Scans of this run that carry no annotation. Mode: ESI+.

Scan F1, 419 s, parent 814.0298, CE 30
86.0963 4.6%
124.9996 2.2%
146.9816 2.7%
184.0732 100.0%
185.0760 1.2%
524.3103 1.0%
641.4569 2.3%

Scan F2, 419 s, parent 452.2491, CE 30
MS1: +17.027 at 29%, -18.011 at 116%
89.0599 100.0%
97.1291 79.1%
129.0837 98.0%
150.0312 85.9%

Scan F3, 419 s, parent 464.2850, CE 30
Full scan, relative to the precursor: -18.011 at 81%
70.7129 85.5%
75.0506 98.1%
129.6369 100.0%
144.0791 88.7%

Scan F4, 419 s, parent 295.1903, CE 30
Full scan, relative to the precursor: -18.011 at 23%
121.9841 94.9%
259.7973 100.0%

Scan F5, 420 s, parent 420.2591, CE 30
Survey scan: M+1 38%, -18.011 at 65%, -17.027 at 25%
66.8950 84.7%
103.0697 95.3%
122.4094 66.2%
140.5100 100.0%
341.1804 89.2%

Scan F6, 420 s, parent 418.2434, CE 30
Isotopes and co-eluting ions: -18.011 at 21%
71.3332 86.8%
232.5772 87.8%
398.1705 100.0%

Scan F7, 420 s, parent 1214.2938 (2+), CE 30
184.0525 4.5%
184.0732 100.0%
185.0772 5.4%
317.9527 2.7%
500.3158 9.6%
524.3123 14.1%
525.3157 5.7%
641.4547 28.8%
642.4522 13.3%
765.4410 14.8%
766.4426 4.0%
802.5368 13.4%
803.5611 4.1%
824.5205 18.9%
825.5178 7.0%
826.5391 3.4%
2238.9365 3.2%

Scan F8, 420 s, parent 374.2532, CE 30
67.9656 81.1%
121.9281 100.0%
123.0805 83.4%
131.8293 81.6%
151.0156 76.3%
211.2209 82.1%

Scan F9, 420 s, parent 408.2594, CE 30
81.5180 81.0%
88.3950 87.1%
92.0072 94.2%
338.5718 100.0%

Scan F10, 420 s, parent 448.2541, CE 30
88.1122 100.0%
100.9144 58.6%
113.1154 49.9%
113.9290 55.1%
295.8341 47.9%

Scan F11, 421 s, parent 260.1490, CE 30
63.1426 88.2%
75.9519 82.5%
79.2373 86.3%
101.9670 100.0%
113.6734 88.5%
138.3953 97.3%
172.9812 79.6%

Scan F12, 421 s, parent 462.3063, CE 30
60.0463 81.6%
88.1123 100.0%
184.0906 73.6%
243.7253 79.7%
340.2539 76.3%

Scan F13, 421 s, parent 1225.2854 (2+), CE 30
184.0741 12.9%
213.9395 5.6%
256.0249 5.3%
619.4687 8.6%
641.4539 100.0%
642.4587 39.9%
645.9003 5.5%
765.4446 48.7%
766.4486 18.3%
824.5195 58.9%
825.5276 26.7%
826.5259 8.8%
1122.0701 5.7%
1207.9891 5.5%
1736.0085 7.2%
2176.4700 5.6%

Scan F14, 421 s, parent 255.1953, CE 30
63.4558 78.5%
111.0431 84.8%
201.3586 100.0%

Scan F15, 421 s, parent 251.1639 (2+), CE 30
60.5415 95.2%
67.2802 97.4%
73.9310 84.7%
95.6381 100.0%
149.3917 78.6%
178.0488 81.1%
260.9272 83.6%
280.0025 82.8%

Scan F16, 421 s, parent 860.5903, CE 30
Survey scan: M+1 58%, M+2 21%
124.9998 1.6%
184.0732 100.0%
185.0758 1.0%
802.5376 5.2%

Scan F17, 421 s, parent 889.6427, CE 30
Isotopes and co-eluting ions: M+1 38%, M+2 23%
114.6282 31.4%
124.8465 35.3%
149.2694 33.7%
184.0742 100.0%
767.6962 31.5%

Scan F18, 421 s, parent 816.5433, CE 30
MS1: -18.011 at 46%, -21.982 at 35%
184.0731 100.0%
185.0765 12.7%
186.0761 6.0%
412.1869 4.2%

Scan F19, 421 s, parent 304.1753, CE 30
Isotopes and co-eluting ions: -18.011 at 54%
50.1881 98.1%
61.5909 81.9%
87.9760 88.8%
131.0763 87.9%
139.6430 85.8%
220.2060 100.0%
254.6138 83.6%

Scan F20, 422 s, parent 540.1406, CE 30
62.9702 37.6%
89.0597 61.4%
133.0865 100.0%
143.0953 43.3%
252.1530 49.3%

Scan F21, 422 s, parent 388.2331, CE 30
50.8216 76.2%
64.6615 87.5%
68.0800 87.8%
70.8101 94.0%
72.3735 79.2%
103.5955 100.0%
110.9817 88.2%
122.5131 97.8%
183.2122 81.4%

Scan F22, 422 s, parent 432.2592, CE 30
51.9299 100.0%
55.2069 82.4%
69.7979 90.2%
70.5871 82.2%
79.8595 71.1%
88.1118 96.7%
100.5887 85.0%
102.1279 88.2%
172.4164 84.0%

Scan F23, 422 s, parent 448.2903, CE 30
53.8400 100.0%
61.7364 99.2%
72.7542 82.3%
75.3159 96.9%
76.1347 96.0%
147.9126 94.3%
257.1445 83.8%
390.6688 97.9%

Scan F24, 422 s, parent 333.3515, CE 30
50.6084 88.3%
68.2482 100.0%
76.1605 83.9%
93.4897 81.4%
126.7890 80.5%
174.9057 91.6%

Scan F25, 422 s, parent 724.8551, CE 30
146.9818 100.0%
167.9607 48.7%
227.8751 45.4%
234.0280 57.5%
274.2843 48.9%
433.0721 61.0%
541.4191 71.0%
631.3296 44.6%

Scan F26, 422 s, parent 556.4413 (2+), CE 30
126.2097 100.0%
138.6685 80.7%
284.6245 76.3%
393.5999 92.6%
535.4097 77.2%
984.1654 94.2%

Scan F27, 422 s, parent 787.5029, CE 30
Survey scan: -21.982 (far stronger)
86.0964 9.3%
95.0858 8.1%
146.9821 23.3%
184.0734 100.0%
232.2701 5.8%
603.4460 12.6%
604.4431 41.0%
728.4370 8.2%

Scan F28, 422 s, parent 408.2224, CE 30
50.0363 80.0%
59.4862 90.5%
65.4256 100.0%
191.0079 85.0%

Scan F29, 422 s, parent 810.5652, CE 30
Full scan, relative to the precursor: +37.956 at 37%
87.0450 3.3%
184.0731 100.0%
454.5222 4.1%
786.7424 3.9%

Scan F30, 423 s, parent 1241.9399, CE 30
184.0734 100.0%
612.9470 6.4%
680.5134 7.1%
746.4191 6.7%
999.4963 7.8%
1204.1940 8.6%

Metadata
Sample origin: Caenorhabditis elegans
Acquired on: Thermo Orbitrap ID-X Tribrid
Study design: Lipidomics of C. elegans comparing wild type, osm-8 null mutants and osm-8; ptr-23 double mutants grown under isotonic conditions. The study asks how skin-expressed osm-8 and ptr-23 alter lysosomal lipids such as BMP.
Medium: NGM plates with OP50, 51 mM NaCl
Method: positive mode lipidomics, C18
Material: whole worms (day 1 adults)
Time: day 1 adult
Genotype: wild type
Dataset: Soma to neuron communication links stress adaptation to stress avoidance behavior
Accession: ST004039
